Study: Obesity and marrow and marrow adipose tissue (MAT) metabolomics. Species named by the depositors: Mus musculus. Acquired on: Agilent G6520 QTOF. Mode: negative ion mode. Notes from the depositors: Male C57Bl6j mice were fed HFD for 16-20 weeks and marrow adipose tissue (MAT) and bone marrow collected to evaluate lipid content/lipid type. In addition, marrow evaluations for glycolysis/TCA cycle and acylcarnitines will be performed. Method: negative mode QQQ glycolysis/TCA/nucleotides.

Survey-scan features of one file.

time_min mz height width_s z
2.17 370.147 1.2e3 5 -
2.17 271.096 1.1e3 7 -
2.17 225.055 1.1e3 9 -
2.17 276.054 1.1e3 10 -
2.17 100.935 9.9e2 9 -
2.17 480.223 7.8e2 10 -
2.19 128.037 1.7e3 13 -
2.19 246.059 1.6e3 13 -
2.19 250.046 1.5e3 4 -
2.19 255.095 9.6e2 8 -
2.21 688.321 1.6e3 6 -
2.21 604.279 1.4e3 7 -
2.21 114.936 1.3e3 11 -
2.21 87.011 8.9e2 10 -
2.22 289.108 1.6e3 17 -
2.22 400.155 1.5e3 14 -
2.22 957.977 1.4e3 12 -
2.22 736.359 1.1e3 8 -
2.24 606.279 1.7e3 15 -
2.24 815.384 1.6e3 5 -
2.24 494.220 1.6e3 3 -
2.24 704.326 1.6e3 15 -
2.24 694.329 1.6e3 5 -
2.24 548.239 1.6e3 8 -
2.24 478.216 1.5e3 8 -
2.24 538.243 1.4e3 8 -
2.24 750.347 1.3e3 16 -
2.24 670.322 1.2e3 16 -
2.24 686.324 1.1e3 14 -
2.26 825.389 1.8e3 7 -
2.26 855.398 1.8e3 8 -
2.26 851.400 1.8e3 5 -
2.26 813.375 1.7e3 8 -
2.26 894.952 1.6e3 6 -
2.26 817.396 1.6e3 10 -
2.26 169.835 1.6e3 8 -
2.26 897.429 1.5e3 5 -
2.26 879.431 1.5e3 4 -
2.26 811.382 1.4e3 7 -
2.26 869.410 1.4e3 6 -
2.26 893.433 1.3e3 6 -
2.26 833.398 1.3e3 6 -
2.26 638.304 1.3e3 11 -
2.26 155.072 1.2e3 13 -
2.26 746.374 1.2e3 5 -
2.26 877.433 1.2e3 6 -
2.26 831.396 1.1e3 8 -
2.26 654.320 1.1e3 9 -
2.26 744.365 8.6e2 6 -
2.26 883.418 8.5e2 4 -
2.27 844.953 1.7e3 5 -
2.27 823.380 1.6e3 17 -
2.27 944.947 1.3e3 5 -
2.27 793.380 1.2e3 7 -
2.27 757.356 1.2e3 15 -
2.27 153.870 1.2e3 19 -
2.27 167.840 1.1e3 8 -
2.27 822.396 9.2e2 6 -
2.29 744.958 1.7e3 6 -
2.29 444.978 1.4e3 20 -
2.29 694.963 1.3e3 5 -
2.29 394.981 1.3e3 14 -
2.31 230.990 1.5e3 26 -
2.31 480.974 9.7e2 11 -
2.31 644.964 8.1e2 5 -
2.32 430.979 1.6e3 17 -
2.32 164.839 1.2e3 43 -
2.35 111.003 1.2e3 16 -
2.35 241.219 8.9e2 17 -
2.37 697.603 8.0e2 7 -
2.39 180.993 1.3e3 27 -
2.39 313.912 8.5e2 23 -
2.40 411.115 1.3e3 12 -
2.42 351.223 9.9e2 7 -
2.42 507.514 8.9e2 5 -
2.42 493.498 8.5e2 5 -
2.44 119.022 1.5e3 13 -
2.44 257.929 1.0e3 11 -
2.45 130.994 1.4e3 38 -
2.45 321.215 1.1e3 7 -
2.45 381.238 1.0e3 8 -
2.47 337.210 1.7e3 8 -
2.47 119.026 1.7e3 14 -
2.47 381.233 1.1e3 10 -
2.49 325.190 1.5e3 9 -
2.49 465.468 1.3e3 5 -
2.49 451.455 9.7e2 9 -
2.49 367.222 8.4e2 8 -
2.49 587.354 8.2e2 10 -
2.49 259.925 8.1e2 57 -
2.49 463.277 7.8e2 15 -
2.50 307.198 1.3e3 7 -
2.50 250.984 9.7e2 63 -
2.52 423.423 1.1e3 10 -
2.54 353.205 1.4e3 8 -
2.54 263.060 1.2e3 10 -
2.55 395.391 9.5e2 14 -
2.55 383.354 8.1e2 6 -
2.57 253.221 1.1e3 36 -
2.57 409.408 1.1e3 10 -
2.57 279.167 1.0e3 9 -
2.57 246.057 7.6e2 7 -
2.59 317.091 1.1e3 23 -
2.59 257.928 1.1e3 29 -
2.59 303.234 9.5e2 30 -
2.60 345.093 1.4e3 21 1
2.60 381.376 1.3e3 10 -
2.60 250.041 1.1e3 22 -
2.64 329.101 1.3e3 12 -
2.64 193.059 1.2e3 22 -
2.64 337.902 9.3e2 77 -
2.64 501.259 8.7e2 8 -
2.65 367.361 1.2e3 11 -
2.67 299.205 1.4e3 48 -
2.67 198.958 7.9e2 41 -
2.69 489.286 9.1e2 7 -
2.70 339.329 1.2e3 12 1
2.70 451.386 8.2e2 11 -
2.72 119.030 1.5e3 5 -
2.74 325.311 1.1e3 15 -
2.74 488.278 7.8e2 8 -
2.74 509.420 7.7e2 15 -
2.74 779.389 7.6e2 7 -
2.77 275.166 7.6e2 8 -
2.79 470.258 1.2e3 73 -
2.80 633.316 8.9e2 4 -
2.80 275.111 8.5e2 10 -
2.80 805.410 7.7e2 18 -
2.82 177.044 1.1e3 30 -
2.82 821.424 1.1e3 18 -
2.82 301.222 9.5e2 10 -
2.84 837.424 9.1e2 19 -
2.85 297.281 1.6e3 9 -
2.85 230.989 1.4e3 28 -
2.85 327.019 1.3e3 16 -
2.85 853.435 9.1e2 29 -
2.85 719.368 8.9e2 13 -
2.87 329.098 1.4e3 61 -
2.87 379.255 8.0e2 6 -
2.89 211.934 1.2e3 48 -
2.89 765.380 1.1e3 15 -
2.89 823.421 8.7e2 31 -
2.89 587.339 8.5e2 6 -
2.90 763.389 1.3e3 34 -
2.90 180.993 1.2e3 34 -
2.90 779.400 1.2e3 35 -
2.90 230.990 1.1e3 18 -
2.90 268.904 1.0e3 46 -
2.90 276.053 9.5e2 49 -
2.90 797.390 8.7e2 15 -
2.90 837.434 8.4e2 16 -
2.90 751.383 8.1e2 20 -
2.90 825.419 7.6e2 19 -
2.92 689.354 9.7e2 40 -
2.92 749.381 8.9e2 21 -
2.92 673.348 8.2e2 50 -
2.94 200.022 1.0e3 9 -
2.94 253.019 9.2e2 19 -
2.95 316.068 1.4e3 57 -
2.95 677.349 9.7e2 11 -
2.95 793.406 9.2e2 36 -
2.95 749.391 9.0e2 22 -
2.95 809.409 8.6e2 21 -
2.95 855.436 8.3e2 12 -
2.95 388.140 8.3e2 37 -
2.95 709.357 8.2e2 11 -
2.97 791.401 7.6e2 15 -
2.98 723.356 1.3e3 17 -
2.98 313.912 1.1e3 105 -
2.98 781.396 1.1e3 38 -
2.98 529.290 1.0e3 16 -
2.98 587.326 9.7e2 14 -
2.98 733.373 8.7e2 14 1
2.98 839.425 8.5e2 27 -
2.98 347.090 8.4e2 17 -
2.98 583.311 7.7e2 14 -
3.00 128.037 9.0e2 8 -
3.00 537.254 8.8e2 14 -
3.00 592.313 7.8e2 13 -
3.02 735.378 1.3e3 35 -
3.02 795.401 1.2e3 24 -
3.02 313.043 1.1e3 30 -
3.03 263.060 1.4e3 23 -
3.03 391.021 1.2e3 51 -
3.03 667.321 1.1e3 12 -
3.03 765.391 1.0e3 27 -
3.03 675.351 1.0e3 31 1
3.03 279.236 9.4e2 20 -
3.05 575.295 1.7e3 7 -
3.05 633.319 1.6e3 17 -
3.05 663.339 1.5e3 47 -
3.05 721.367 1.3e3 27 1
3.05 705.363 1.2e3 40 1
3.05 650.327 7.8e2 9 -
3.07 723.368 1.5e3 27 -
3.07 647.337 1.5e3 12 -
3.07 691.356 1.2e3 25 -
3.07 661.348 1.2e3 38 -
3.07 719.367 1.2e3 22 1
3.07 695.347 1.0e3 6 -
3.07 301.219 9.3e2 31 -
3.08 299.208 1.5e3 15 -
3.08 753.376 1.1e3 26 -
3.08 811.411 9.6e2 39 -
3.08 733.380 9.0e2 7 -
3.08 659.339 8.4e2 12 -
3.08 351.228 8.2e2 14 -
3.08 793.397 8.0e2 7 -
3.10 575.302 1.9e3 31 -
3.10 515.274 1.4e3 30 1
3.10 707.359 1.4e3 35 1
3.10 631.327 1.3e3 30 -
3.10 311.913 1.0e3 61 -
3.10 797.406 1.0e3 22 -
3.10 257.926 9.2e2 10 -
3.10 813.412 8.7e2 35 -
3.10 611.280 8.4e2 16 -
3.10 388.149 8.3e2 15 -
3.10 809.422 7.9e2 16 -
3.10 837.441 7.6e2 16 -
3.12 246.052 1.6e3 44 -
3.12 603.311 1.4e3 40 -
3.12 559.290 1.2e3 36 -
3.12 737.370 1.1e3 55 -
3.12 683.328 9.5e2 18 -
3.12 557.290 8.6e2 16 -
3.12 488.273 7.9e2 15 -
3.13 693.358 1.1e3 32 -
3.13 617.319 1.1e3 28 -
3.13 303.237 1.0e3 15 -
3.13 767.387 8.2e2 43 -
3.13 341.038 7.9e2 14 -
3.15 535.258 1.7e3 9 -
3.15 649.337 1.7e3 29 -
3.15 253.220 1.4e3 32 -
3.15 241.075 1.1e3 9 -
3.15 725.364 9.8e2 37 -
3.15 675.344 8.4e2 11 -
3.15 741.373 7.8e2 10 1
3.17 501.264 1.3e3 19 -
3.17 651.332 1.3e3 45 -
3.17 647.331 1.2e3 30 -
3.17 431.211 1.1e3 9 -
3.17 677.344 1.1e3 21 -
3.17 697.344 1.0e3 40 -
3.17 608.305 9.9e2 28 -
3.17 313.046 9.8e2 18 -
3.17 128.034 9.3e2 63 -
3.17 740.378 8.3e2 23 -
3.17 741.364 7.9e2 25 1
3.17 523.241 7.7e2 5 -
3.18 679.344 1.4e3 35 -
3.18 727.365 9.9e2 87 -
3.20 681.340 1.8e3 19 1
3.20 387.174 1.6e3 12 -
3.20 545.279 1.3e3 43 -
3.20 695.350 1.2e3 26 -
3.20 601.302 8.9e2 5 -
3.20 493.228 7.9e2 8 -
3.20 645.339 7.7e2 11 -
3.22 589.296 1.4e3 7 -
3.23 577.294 1.7e3 45 -
3.23 587.319 9.3e2 8 -
3.25 489.263 1.7e3 20 -
3.25 495.217 9.7e2 9 -
3.25 377.091 9.3e2 22 -
3.25 518.269 8.7e2 18 -
3.25 331.104 8.6e2 4 -
3.25 457.229 8.5e2 18 -
3.25 650.341 8.4e2 18 -
3.25 315.257 8.2e2 14 -
3.25 326.025 7.8e2 24 -
3.27 561.288 1.6e3 15 -
3.27 505.261 1.6e3 22 -
3.27 431.204 1.3e3 9 -
3.27 755.379 1.2e3 51 -
3.27 721.371 1.0e3 21 -
3.27 280.987 8.6e2 49 -
3.28 289.913 9.1e2 90 -
3.28 401.203 8.8e2 9 -
3.30 547.283 1.8e3 14 -
3.30 635.333 1.7e3 43 1
3.30 619.324 1.3e3 8 -
3.30 485.254 8.6e2 20 -
3.30 675.359 8.1e2 11 -
3.30 520.266 7.9e2 26 -
3.32 605.310 1.7e3 45 -
3.32 529.276 1.2e3 20 -
3.32 723.377 1.1e3 8 -
3.32 751.383 7.9e2 22 -
3.33 459.229 1.9e3 59 -
3.33 501.263 1.7e3 54 -
3.33 387.193 1.6e3 7 -
3.33 707.369 1.1e3 15 -
3.33 553.254 8.8e2 11 -
3.33 611.290 8.2e2 15 -
3.33 741.378 8.1e2 13 -
3.33 641.300 7.6e2 29 -
3.35 531.273 1.4e3 18 1
3.35 667.333 1.4e3 30 -
3.35 681.345 1.3e3 32 -
3.35 299.259 1.0e3 18 -
3.35 569.252 8.7e2 11 -
3.35 253.021 8.5e2 23 -
3.35 608.312 7.7e2 7 -
3.37 473.245 1.7e3 45 -
3.37 589.304 1.2e3 24 1
3.37 683.347 1.1e3 7 -
3.37 705.369 9.0e2 15 -
3.37 388.140 7.8e2 8 -
3.38 213.188 1.7e3 17 -
3.38 401.194 1.3e3 6 -
3.38 523.255 7.8e2 11 -
3.40 377.092 1.4e3 11 -
3.40 563.280 1.2e3 27 -
3.40 495.221 1.2e3 6 -
3.40 697.351 1.0e3 50 1
3.40 481.205 9.8e2 17 -
3.40 502.263 9.6e2 17 -
3.40 683.342 9.0e2 11 -
3.40 464.229 8.8e2 25 -
3.40 471.241 8.5e2 25 -
3.40 557.281 8.2e2 5 -
3.42 547.277 1.9e3 48 1
3.42 431.210 1.3e3 8 -
3.42 515.271 1.3e3 48 -
3.42 488.266 1.1e3 30 -
3.42 579.290 1.1e3 23 -
3.42 753.382 1.0e3 31 1
3.42 509.236 9.4e2 27 -
3.42 486.249 8.8e2 12 -
3.43 443.223 1.3e3 35 -
3.43 723.364 9.6e2 9 -
3.43 737.383 9.1e2 14 -
3.45 637.326 1.1e3 40 -
3.45 297.031 9.0e2 57 -
3.47 619.319 1.3e3 23 -
3.47 587.326 1.1e3 22 -
3.47 576.300 8.1e2 34 -
3.48 561.293 1.5e3 25 -
3.48 707.364 8.9e2 11 -
3.48 539.255 8.0e2 6 -
3.48 444.240 7.8e2 22 -
3.48 467.203 7.7e2 14 -
3.50 537.263 1.5e3 29 -
3.50 165.025 9.8e2 13 -
3.50 639.310 8.7e2 5 -
3.52 423.186 1.6e3 22 -
3.52 329.097 1.5e3 15 -
3.52 198.957 7.9e2 48 -
3.52 499.245 7.7e2 12 -
3.53 549.275 1.6e3 24 -
3.53 211.067 1.3e3 31 -
3.53 499.255 7.9e2 7 -
3.55 609.310 1.7e3 23 1
3.55 119.024 1.4e3 15 -
3.55 486.254 1.1e3 16 -
3.55 485.238 9.2e2 10 -
3.57 479.230 1.6e3 25 -
3.57 553.264 1.2e3 33 -
3.57 449.229 9.7e2 19 -
3.57 303.230 8.4e2 11 -
3.57 471.235 8.2e2 6 -
3.57 276.934 8.0e2 13 -
3.57 448.231 7.9e2 23 -
3.58 331.150 1.7e3 19 -
3.58 409.172 1.0e3 18 -
3.58 356.996 1.0e3 12 -
3.58 502.256 9.1e2 32 -
3.58 291.109 8.8e2 9 -
3.60 417.206 1.8e3 17 -
3.60 299.201 1.7e3 26 -
3.60 475.239 1.7e3 27 -
3.60 531.281 1.6e3 24 -
3.60 579.298 1.1e3 22 -
3.60 303.233 9.9e2 43 -
3.60 655.321 8.8e2 12 1
3.61 329.163 1.5e3 5 -
3.61 497.220 1.1e3 15 -
3.61 311.168 1.1e3 6 -
3.61 523.259 7.7e2 15 -
3.63 581.287 1.5e3 33 -
3.63 439.182 1.2e3 11 -
3.63 624.323 1.2e3 87 -
3.63 316.066 1.2e3 49 -
3.63 595.298 1.2e3 20 -
3.63 667.340 9.4e2 11 -
3.63 569.260 8.9e2 7 -
3.63 559.284 8.6e2 30 -
3.63 446.239 8.5e2 10 -
3.63 723.373 7.8e2 21 -
3.63 661.357 7.7e2 21 -
3.63 297.160 7.6e2 11 -
3.65 431.216 1.6e3 15 -
3.65 415.197 1.3e3 22 -
3.65 552.283 1.3e3 7 -
3.65 435.198 1.3e3 20 -
3.65 361.167 1.2e3 8 -
3.65 462.252 1.1e3 23 -
3.65 465.221 1.1e3 30 -
